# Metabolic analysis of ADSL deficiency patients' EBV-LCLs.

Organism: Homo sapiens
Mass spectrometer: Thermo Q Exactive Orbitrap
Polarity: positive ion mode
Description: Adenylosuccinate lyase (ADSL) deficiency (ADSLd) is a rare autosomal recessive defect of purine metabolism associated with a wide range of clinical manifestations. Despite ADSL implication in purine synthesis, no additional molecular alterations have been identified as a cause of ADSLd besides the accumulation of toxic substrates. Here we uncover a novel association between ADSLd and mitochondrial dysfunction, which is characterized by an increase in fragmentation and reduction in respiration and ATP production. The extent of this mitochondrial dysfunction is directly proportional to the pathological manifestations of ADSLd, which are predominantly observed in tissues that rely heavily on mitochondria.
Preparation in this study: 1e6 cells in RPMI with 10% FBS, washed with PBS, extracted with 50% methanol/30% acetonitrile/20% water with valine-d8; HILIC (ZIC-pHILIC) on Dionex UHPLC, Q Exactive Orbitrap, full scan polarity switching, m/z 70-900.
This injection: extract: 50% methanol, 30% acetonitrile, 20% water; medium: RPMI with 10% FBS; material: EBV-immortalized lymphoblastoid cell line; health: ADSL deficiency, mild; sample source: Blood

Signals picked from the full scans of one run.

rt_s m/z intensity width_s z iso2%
630 251.164 7.6e4 14 - -
630 128.107 7.5e4 18 - -
632 405.199 2.2e5 18 - -
632 392.034 1.9e5 9 - -
632 104.067 1.6e5 10 - -
632 216.123 1.2e5 19 - -
632 100.039 1.0e5 40 - -
632 185.092 9.8e4 16 - -
632 323.145 7.2e4 9 - -
633 76.039 7.6e5 5 - -
633 426.047 4.2e5 14 - -
633 374.037 3.6e5 16 - -
633 370.052 3.5e5 15 - -
633 176.103 2.7e5 14 - -
633 193.134 1.6e5 19 - -
633 139.050 1.5e5 20 - -
633 180.159 1.2e5 20 - -
633 225.123 1.1e5 40 - -
633 140.071 9.5e4 6 - -
633 235.154 8.3e4 16 - -
633 204.123 8.1e4 14 - -
633 335.158 8.0e4 6 - -
633 780.634 7.8e4 14 - -
634 637.134 1.9e5 9 - -
634 187.108 1.8e5 24 - -
634 332.999 1.5e5 21 - -
634 104.074 1.4e5 8 - -
634 219.097 9.8e4 10 - -
634 235.075 7.1e4 10 - -
635 220.082 7.7e5 10 - -
635 236.073 7.5e5 34 - -
635 101.060 6.5e5 11 - -
635 275.104 5.8e5 33 - -
635 233.915 4.8e5 29 - -
635 235.913 4.3e5 28 - -
635 212.125 3.5e5 20 - -
635 295.096 2.4e5 8 - -
635 252.049 2.1e5 14 - -
635 193.095 2.1e5 10 - -
635 383.217 1.5e5 16 - -
